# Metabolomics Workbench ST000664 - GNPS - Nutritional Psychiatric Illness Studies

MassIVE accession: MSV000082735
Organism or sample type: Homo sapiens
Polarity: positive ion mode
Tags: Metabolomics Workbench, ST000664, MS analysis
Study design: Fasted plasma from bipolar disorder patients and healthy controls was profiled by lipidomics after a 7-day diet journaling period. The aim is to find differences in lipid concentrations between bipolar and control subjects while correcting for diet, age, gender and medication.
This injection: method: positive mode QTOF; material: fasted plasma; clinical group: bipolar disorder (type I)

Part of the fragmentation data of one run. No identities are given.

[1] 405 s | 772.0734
moderate (5-30%): 723.4873	772.0732	724.4946	599.5018	600.4998	762.5892	185.0762	577.5178. major (above 30% of base peak): 184.0738	760.5829	761.5858.

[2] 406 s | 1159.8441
minor (below 5%): 184.0741	834.5983	782.5743	779.5580	798.5281	798.6113	780.0661	799.5408	782.5419	835.6112	764.5886	799.6001	504.3394. moderate (5-30%): 760.5812	761.5889	762.5859	763.5859. major (above 30% of base peak): 1159.8419.

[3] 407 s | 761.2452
minor (below 5%): 184.9634. moderate (5-30%): 185.0764	759.1489	125.0005. major (above 30% of base peak): 184.0739.

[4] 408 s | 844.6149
moderate (5-30%): 184.0731	835.5995	836.6050. major (above 30% of base peak): 786.5987	844.6233.

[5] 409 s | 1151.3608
minor (below 5%): 770.5905	599.5069	748.5920. moderate (5-30%): 761.5841	783.5710	184.0741	723.4903. major (above 30% of base peak): 782.5646	760.5849	1151.3600.

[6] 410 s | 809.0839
minor (below 5%): 797.5126	674.5283. moderate (5-30%): 783.5656	603.5370	809.0797	146.9809	786.6052	604.5302	185.0766	798.5104. major (above 30% of base peak): 184.0731	749.5051	625.5169	750.5102	761.5848	760.5818	626.5203	782.5624.

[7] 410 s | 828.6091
moderate (5-30%): 770.6022	184.0740. major (above 30% of base peak): 828.6091.

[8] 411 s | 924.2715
minor (below 5%): 519.1381	266.9993	281.0526	889.2081	503.1082	223.0634	842.5952	810.5927	786.5822. moderate (5-30%): 371.1002	355.0698	429.0881	445.1215	889.2330	834.5925	341.0188	184.0761. major (above 30% of base peak): 924.2702.

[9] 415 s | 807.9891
minor (below 5%): 185.0760. moderate (5-30%): 749.5129	625.5098. major (above 30% of base peak): 787.6037	786.6013	184.0734	788.6067.

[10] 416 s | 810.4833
minor (below 5%): 184.9630. moderate (5-30%): 808.0032	125.0001	524.3668. major (above 30% of base peak): 184.0737.

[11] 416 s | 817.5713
minor (below 5%): 758.5219	786.6028	632.5693	810.5914	718.5764	507.3649	675.4576	765.4619	759.6117	516.3253	814.6117	813.6332. moderate (5-30%): 506.3603	502.3293	184.0729	759.5676	526.3311. major (above 30% of base peak): 817.5790.

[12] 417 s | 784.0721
moderate (5-30%): 185.0753. major (above 30% of base peak): 184.0737.

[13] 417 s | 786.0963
minor (below 5%): 86.0985	185.1694. moderate (5-30%): 784.0794	125.0009	524.3696	184.9640. major (above 30% of base peak): 184.0742.

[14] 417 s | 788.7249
moderate (5-30%): 786.0818	125.0009. major (above 30% of base peak): 184.0740	185.0766	186.0785.

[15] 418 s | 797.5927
minor (below 5%): 608.5643. moderate (5-30%): 749.5071	625.5162	185.0758	787.6031. major (above 30% of base peak): 786.6003	184.0736.

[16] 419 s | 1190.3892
moderate (5-30%): 787.5997	809.5836	774.6008	749.5106	184.0731. major (above 30% of base peak): 808.5790	786.5973	1190.3837.

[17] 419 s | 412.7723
minor (below 5%): 163.0172. moderate (5-30%): 293.0014	337.2050	232.9815	323.2250. major (above 30% of base peak): 319.1945.

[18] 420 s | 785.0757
moderate (5-30%): 782.5681	185.0766	761.5867	783.5590. major (above 30% of base peak): 184.0733.

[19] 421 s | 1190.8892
minor (below 5%): 749.5010	774.6359	788.5958. moderate (5-30%): 184.0750	774.6024	775.6041	810.5959. major (above 30% of base peak): 786.5995	808.5813	1190.8752	787.6025	809.5812.

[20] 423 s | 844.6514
moderate (5-30%): 844.6503	184.0743. major (above 30% of base peak): 786.5976.

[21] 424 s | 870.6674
moderate (5-30%): 870.6635	184.0742. major (above 30% of base peak): 812.6136.

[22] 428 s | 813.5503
moderate (5-30%): 811.0103	125.0002. major (above 30% of base peak): 184.0739	185.0764.

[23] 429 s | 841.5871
minor (below 5%): 835.5935	186.0797. moderate (5-30%): 184.0729	782.5140	722.5454	185.0754	656.5831	834.6100. major (above 30% of base peak): 781.6191	783.5831.

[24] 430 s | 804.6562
minor (below 5%): 253.0902. moderate (5-30%): 804.6483	184.0740. major (above 30% of base peak): 746.6062.

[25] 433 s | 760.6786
moderate (5-30%): 185.0762	742.6279	758.1943. major (above 30% of base peak): 184.0736.

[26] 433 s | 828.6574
moderate (5-30%): 828.6538	184.0736. major (above 30% of base peak): 770.6059.

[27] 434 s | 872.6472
moderate (5-30%): 184.0725	813.6184. major (above 30% of base peak): 814.6223	872.6533.

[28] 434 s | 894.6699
moderate (5-30%): 894.6679	184.0734	795.6194. major (above 30% of base peak): 836.6146.

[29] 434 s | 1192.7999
minor (below 5%): 897.5710	1188.9672	534.5172	534.5399	841.5001	899.6294	786.6473	895.4628	1045.6481	807.6246	1175.7051	1063.7118. moderate (5-30%): 259.1701	1063.6523	1119.7123	1007.5818	1175.7744. major (above 30% of base peak): 1192.8007.

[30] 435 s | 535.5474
moderate (5-30%): 517.5190	282.2789	253.2724	283.2800	252.2696	505.5197. major (above 30% of base peak): 264.2686	265.2703.

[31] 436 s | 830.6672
moderate (5-30%): 184.0735. major (above 30% of base peak): 772.6194	830.6691.

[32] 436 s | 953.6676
moderate (5-30%): 953.6642	184.0735. major (above 30% of base peak): 759.6356.

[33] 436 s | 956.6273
moderate (5-30%): 956.6263	184.0736. major (above 30% of base peak): 762.5981.

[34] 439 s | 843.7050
moderate (5-30%): 184.0740	843.6975. major (above 30% of base peak): 785.6506.

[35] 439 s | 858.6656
moderate (5-30%): 184.0742. major (above 30% of base peak): 800.6169.

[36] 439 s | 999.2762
minor (below 5%): 504.1086	281.0463	341.0153	342.0186	503.0935	430.0838	503.1146	726.1823	415.0305. moderate (5-30%): 355.0696	371.1001	429.0855	964.2437	445.1228	372.1002	446.1180	356.0746. major (above 30% of base peak): 999.2805.

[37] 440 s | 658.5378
minor (below 5%): 481.3861	359.2477	267.2130	161.1305	285.2211. moderate (5-30%): 605.5503	361.2715	287.2406	522.5983	342.3077	269.2256	341.3060. major (above 30% of base peak): 658.5333	641.5137	337.2744	623.5037	623.5527	339.2891.

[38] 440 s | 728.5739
minor (below 5%): 307.3023	390.2767	294.3174. moderate (5-30%): 339.2892	460.2842. major (above 30% of base peak): 337.2748	392.2942	587.5389.

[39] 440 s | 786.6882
minor (below 5%): 125.0009. moderate (5-30%): 185.0771	768.6440	784.1270. major (above 30% of base peak): 184.0745.

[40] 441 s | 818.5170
minor (below 5%): 811.6661	635.5339. moderate (5-30%): 184.0735	759.5364	818.5264	656.6149	633.5822	715.4580	759.5884. major (above 30% of base peak): 760.5837	758.4969.

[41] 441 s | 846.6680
moderate (5-30%): 846.6572	184.0745. major (above 30% of base peak): 788.6126.

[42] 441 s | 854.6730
moderate (5-30%): 854.6685	184.0740. major (above 30% of base peak): 796.6204.

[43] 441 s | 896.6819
moderate (5-30%): 184.0735. major (above 30% of base peak): 838.6298.

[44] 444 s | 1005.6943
moderate (5-30%): 1005.6956	184.0738	811.5945. major (above 30% of base peak): 811.6662.

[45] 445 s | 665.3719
minor (below 5%): 305.0375	353.1895. moderate (5-30%): 511.1992	215.1424	361.0966	417.1626	159.0812	271.2070	297.1256	259.0740	315.1344	279.1158. major (above 30% of base peak): 567.2632	623.3217	665.3703.

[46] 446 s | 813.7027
moderate (5-30%): 186.0779	795.6592	811.0621. major (above 30% of base peak): 184.0738	185.0764.

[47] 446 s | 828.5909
minor (below 5%): 811.6476	768.5298	785.2469. moderate (5-30%): 385.2714	444.3224	185.0781	768.4926	769.4767	769.5845	769.5128	186.0781	810.6915	801.2858	687.5419	825.9718	645.4804. major (above 30% of base peak): 770.6044	184.0733.

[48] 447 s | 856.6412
minor (below 5%): 796.6349. moderate (5-30%): 184.0732. major (above 30% of base peak): 856.6403	798.6312.

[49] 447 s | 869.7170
moderate (5-30%): 184.0734	869.7057. major (above 30% of base peak): 811.6645.

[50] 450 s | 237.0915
minor (below 5%): 114.9529. moderate (5-30%): 134.9789	88.9379. major (above 30% of base peak): 116.9688	195.0371.

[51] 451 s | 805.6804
minor (below 5%): 664.5717	796.6345	795.6400	746.6055. moderate (5-30%): 184.0738	747.6071. major (above 30% of base peak): 805.6742.

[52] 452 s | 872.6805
moderate (5-30%): 184.0741. major (above 30% of base peak): 814.6318	872.6702.

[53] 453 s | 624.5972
minor (below 5%): 327.2607	326.2761	606.5666	431.1158	525.5357	548.5417	236.2395	607.5282	381.2893	547.4784	237.0880	548.5679	237.0765	339.2786	548.5154. moderate (5-30%): 59.0633	589.5149. major (above 30% of base peak): 624.6033.

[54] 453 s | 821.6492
minor (below 5%): 184.0737. moderate (5-30%): 762.5729	638.5820	763.5994. major (above 30% of base peak): 821.6455.

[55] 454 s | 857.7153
moderate (5-30%): 857.7053	184.0732. major (above 30% of base peak): 799.6606.

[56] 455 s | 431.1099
moderate (5-30%): 116.9682	431.1118. major (above 30% of base peak): 237.0829	195.0351.

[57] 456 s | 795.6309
moderate (5-30%): 736.5591	612.5679. major (above 30% of base peak): 795.6301.

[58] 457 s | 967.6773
moderate (5-30%): 967.6708	184.0744. major (above 30% of base peak): 773.6402.

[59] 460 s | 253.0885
moderate (5-30%): 253.0893	134.9784. major (above 30% of base peak): 195.0366	116.9688	59.0635.

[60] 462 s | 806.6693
moderate (5-30%): 184.0741. major (above 30% of base peak): 748.6177.

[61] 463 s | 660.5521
minor (below 5%): 337.2745. moderate (5-30%): 643.5222	361.2755	287.2375	117.0373	643.4755	285.1689	269.2256. major (above 30% of base peak): 483.3838	339.2900	625.4870	660.5511.

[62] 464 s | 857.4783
minor (below 5%): 813.6640. moderate (5-30%): 184.0719	857.4795	195.0337. major (above 30% of base peak): 799.6570.

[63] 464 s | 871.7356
moderate (5-30%): 184.0736	871.7338. major (above 30% of base peak): 813.6786.

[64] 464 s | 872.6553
moderate (5-30%): 184.0732	813.6774. major (above 30% of base peak): 814.6831.

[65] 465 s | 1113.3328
major (above 30% of base peak): 810.6834	59.0643	820.1420	820.1663	814.6826	184.0727.

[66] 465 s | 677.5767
minor (below 5%): 617.2076. moderate (5-30%): 579.5316. major (above 30% of base peak): 677.5817	59.0634.

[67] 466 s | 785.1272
moderate (5-30%): 643.5947	602.4878. major (above 30% of base peak): 184.0726.

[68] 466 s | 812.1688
minor (below 5%): 604.6088. moderate (5-30%): 812.1603	776.5929	626.5849	751.5823	777.6006	652.6011	752.5945	627.5837	628.5880	753.5641	185.0777. major (above 30% of base peak): 809.6460	810.6514	184.0743	787.6690	788.6790	750.5771.

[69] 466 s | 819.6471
minor (below 5%): 613.6185	634.5778	766.5278. moderate (5-30%): 790.1102	760.5947	760.6302	612.6090	630.6151	586.5947	817.0428	604.6002	636.6047	636.6311	790.6206	787.6677	792.5767. major (above 30% of base peak): 761.5859	184.0739.

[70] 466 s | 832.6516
minor (below 5%): 612.6107. moderate (5-30%): 184.0732. major (above 30% of base peak): 774.6370	832.6611.

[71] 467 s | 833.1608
minor (below 5%): 613.6077	630.6017	612.6123	775.6912	630.6305	793.5628	650.5894	792.5472	631.6314	813.6503	792.5808	691.6013	830.5658. moderate (5-30%): 774.6306	775.6391	803.6224	184.0736. major (above 30% of base peak): 833.1585.

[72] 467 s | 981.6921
moderate (5-30%): 981.6927	184.0735. major (above 30% of base peak): 787.6678.

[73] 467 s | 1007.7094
moderate (5-30%): 1007.7117	184.0739. major (above 30% of base peak): 813.6837.

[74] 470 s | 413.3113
minor (below 5%): 146.8734	236.2368. moderate (5-30%): 404.3068	162.9465	311.0146	250.9937	148.8890	353.0320	353.0599	264.2700. major (above 30% of base peak): 413.3123	293.0049	232.9829.
